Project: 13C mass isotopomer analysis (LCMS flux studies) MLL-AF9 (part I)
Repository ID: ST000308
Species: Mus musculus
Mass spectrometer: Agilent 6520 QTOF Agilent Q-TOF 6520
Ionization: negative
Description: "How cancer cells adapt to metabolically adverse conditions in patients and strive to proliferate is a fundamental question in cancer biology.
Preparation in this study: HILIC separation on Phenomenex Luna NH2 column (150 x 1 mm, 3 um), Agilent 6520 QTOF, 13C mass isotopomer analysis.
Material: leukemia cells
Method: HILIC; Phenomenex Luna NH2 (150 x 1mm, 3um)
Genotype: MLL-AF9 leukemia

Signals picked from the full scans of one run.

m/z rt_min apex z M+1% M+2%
672.472 27.77 2.7e3 - - -
790.541 27.77 2.0e3 - - -
823.548 27.77 1.6e3 - - -
752.457 27.77 1.2e3 - - -
613.158 27.79 4.5e3 1 53 42
845.494 27.79 3.1e3 - - -
958.517 27.80 3.0e3 - - -
847.555 27.80 2.5e3 - - -
789.202 27.80 2.0e3 - - -
268.155 27.80 1.4e3 - - -
459.018 27.80 1.3e3 - - -
700.498 27.82 3.6e3 - - -
236.172 27.82 1.2e3 - - -
1141.585 27.82 1.2e3 - - -
844.490 27.84 5.4e3 - - -
959.521 27.85 2.2e3 - - -
419.252 27.85 1.4e3 - - -
846.490 27.87 2.9e3 - - -
808.511 27.87 2.3e3 1 53 -
343.085 27.87 2.2e3 - - -
359.117 27.87 1.5e3 - - -
525.118 27.87 1.4e3 - - -
121.031 27.87 1.4e3 - - -
862.540 27.89 2.3e3 - - -
136.891 27.89 1.8e3 - - -
437.265 27.89 1.6e3 - - -
860.461 27.90 2.6e3 - - -
544.130 27.90 1.2e3 - - -
467.126 27.92 3.4e3 - - -
740.190 27.92 1.4e3 - - -
872.573 27.95 3.0e3 - - -
849.552 27.97 5.6e3 - - -
848.573 27.97 2.5e3 - - -
249.974 27.97 1.7e3 - - -
697.470 27.97 1.6e3 - - -
907.143 27.97 1.3e3 - - -
945.514 27.99 1.6e3 2 91 -
749.520 28.00 2.1e3 - - -
701.497 28.00 1.4e3 - - -
447.223 28.00 1.2e3 - - -
873.579 28.02 1.7e3 - - -
911.563 28.02 1.4e3 - - -
531.090 28.02 1.2e3 - - -
789.081 28.04 2.6e3 - - -
673.126 28.04 2.1e3 1 58 42
967.002 28.04 2.0e3 - - -
141.016 28.04 1.8e3 - - -
463.282 28.04 1.6e3 - - -
850.555 28.05 3.0e3 1 44 -
594.139 28.05 1.6e3 - - -
249.159 28.05 1.2e3 - - -
273.155 28.05 1.2e3 - - -
871.570 28.07 5.4e3 - - -
741.167 28.07 5.4e3 1 54 65
544.138 28.07 2.0e3 - - -
541.161 28.09 4.8e3 1 45 -
730.114 28.09 3.4e3 1 64 -
286.099 28.09 1.4e3 - - -
745.160 28.09 1.2e3 - - -
797.146 28.09 1.2e3 - - -
719.172 28.10 5.7e3 - - -
593.146 28.10 3.3e3 - - -
529.079 28.10 2.0e3 - - -
555.190 28.10 1.3e3 - - -
790.082 28.10 1.3e3 - - -
847.571 28.12 3.6e3 - - -
525.100 28.12 2.3e3 - - -
851.143 28.12 2.3e3 1 55 -
268.155 28.12 1.3e3 - - -
890.588 28.12 1.2e3 - - -
543.139 28.14 4.3e3 - - -
545.127 28.14 2.4e3 1 44 -
795.179 28.14 1.5e3 - - -
673.131 28.14 1.3e3 - - -
793.180 28.15 3.2e3 - - -
515.281 28.15 1.6e3 - - -
210.931 28.15 1.4e3 - - -
174.957 28.15 1.3e3 - - -
837.116 28.15 1.2e3 - - -
793.308 28.15 1.2e3 - - -
824.543 28.17 5.8e3 1 51 -
720.172 28.17 3.4e3 1 63 29
688.491 28.17 3.2e3 1 46 -
853.135 28.17 1.4e3 1 63 -
747.528 28.19 3.6e3 - - -
779.150 28.19 2.0e3 - - -
388.131 28.20 1.3e3 - - -
826.555 28.22 1.2e3 - - -
738.507 28.24 3.3e3 1 54 -
698.488 28.24 1.2e3 - - -
764.531 28.25 3.6e3 - - -
847.587 28.25 3.5e3 - - -
174.954 28.25 1.5e3 - - -
798.537 28.25 1.4e3 - - -
700.503 28.27 1.6e3 - - -
555.194 28.29 2.1e3 - - -
852.156 28.29 1.3e3 - - -
791.185 28.30 3.1e3 1 50 -
848.590 28.30 2.0e3 - - -
591.399 28.30 2.0e3 1 45 -
400.052 28.30 1.7e3 - - -
853.150 28.30 1.3e3 - - -
774.531 28.32 5.0e3 - - -
593.158 28.32 4.8e3 1 35 -
735.218 28.32 2.1e3 1 56 -
765.531 28.32 1.8e3 - - -
804.566 28.32 1.8e3 - - -
400.055 28.32 1.6e3 - - -
227.200 28.32 1.4e3 - - -
249.976 28.32 1.4e3 - - -
326.188 28.32 1.2e3 - - -
554.194 28.34 3.8e3 - - -
312.909 28.34 1.3e3 - - -
821.580 28.35 2.9e3 - - -
733.216 28.37 5.6e3 1 60 -
778.558 28.37 1.9e3 1 51 -
740.184 28.37 1.7e3 - - -
653.112 28.37 1.6e3 - - -
833.276 28.37 1.4e3 - - -
800.544 28.39 5.5e3 - - -
289.059 28.39 2.6e3 - - -
911.261 28.42 1.4e3 - - -
862.570 28.44 1.9e3 - - -
236.178 28.44 1.2e3 - - -
583.201 28.45 2.0e3 - - -
875.567 28.45 1.5e3 - - -
271.100 28.47 1.7e3 - - -
741.184 28.47 1.3e3 1 54 -
463.142 28.49 4.5e3 1 40 -
662.224 28.49 3.5e3 - - -
763.174 28.49 1.3e3 1 68 -
641.206 28.50 3.1e3 - - -
815.191 28.50 1.8e3 1 56 64
801.134 28.50 1.5e3 - - -
766.536 28.50 1.5e3 - - -
331.105 28.50 1.4e3 - - -
845.605 28.50 1.2e3 - - -
393.281 28.52 1.6e3 - - -
430.972 28.52 1.2e3 - - -
852.172 28.54 1.5e3 - - -
794.183 28.55 2.1e3 1 67 -
802.569 28.55 1.8e3 - - -
331.266 28.57 3.5e3 1 31 -
801.551 28.57 3.4e3 - - -
274.051 28.57 2.1e3 - - -
847.615 28.57 1.9e3 1 64 -
651.137 28.59 3.9e3 - - -
176.044 28.59 1.7e3 - - -
249.975 28.59 1.6e3 - - -
595.126 28.59 1.3e3 - - -
271.156 28.60 2.7e3 - - -
297.152 28.60 2.2e3 - - -
862.589 28.60 2.2e3 - - -
802.567 28.60 1.6e3 - - -
471.256 28.60 1.4e3 - - -
288.068 28.60 1.3e3 - - -
771.536 28.60 1.2e3 - - -
195.032 28.60 1.2e3 - - -
768.532 28.62 5.6e3 - - -
907.140 28.62 4.8e3 1 70 90
861.223 28.62 3.4e3 1 81 -
790.555 28.62 1.7e3 - - -
725.498 28.62 1.5e3 - - -
347.092 28.62 1.3e3 - - -
649.137 28.64 5.6e3 1 65 -
466.134 28.64 4.1e3 - - -
776.549 28.64 2.9e3 1 42 -
617.418 28.64 2.5e3 - - -
261.057 28.64 1.3e3 - - -
312.907 28.64 1.2e3 - - -
689.493 28.64 1.2e3 - - -
580.079 28.65 2.7e3 - - -
423.091 28.65 1.5e3 - - -
261.055 28.65 1.4e3 - - -
737.199 28.65 1.2e3 - - -
652.138 28.67 1.9e3 - - -
653.122 28.67 1.7e3 - - -
447.222 28.67 1.3e3 - - -
863.221 28.69 2.8e3 1 64 43
593.129 28.69 1.7e3 - - -
347.089 28.69 1.4e3 - - -
931.992 28.69 1.4e3 - - -
256.235 28.69 1.4e3 - - -
619.425 28.69 1.3e3 - - -
345.086 28.70 3.1e3 - - -
371.241 28.70 1.4e3 - - -
771.537 28.70 1.4e3 - - -
617.150 28.72 1.7e3 1 50 68
807.236 28.72 1.3e3 - - -
932.495 28.74 1.2e3 - - -
467.127 28.75 2.0e3 - - -
915.244 28.75 1.9e3 1 41 -
577.128 28.75 1.4e3 - - -
257.923 28.75 1.3e3 - - -
913.243 28.77 3.8e3 - - -
745.557 28.77 3.3e3 - - -
771.192 28.77 2.7e3 - - -
847.633 28.77 1.9e3 - - -
667.180 28.77 1.5e3 - - -
359.118 28.77 1.5e3 - - -
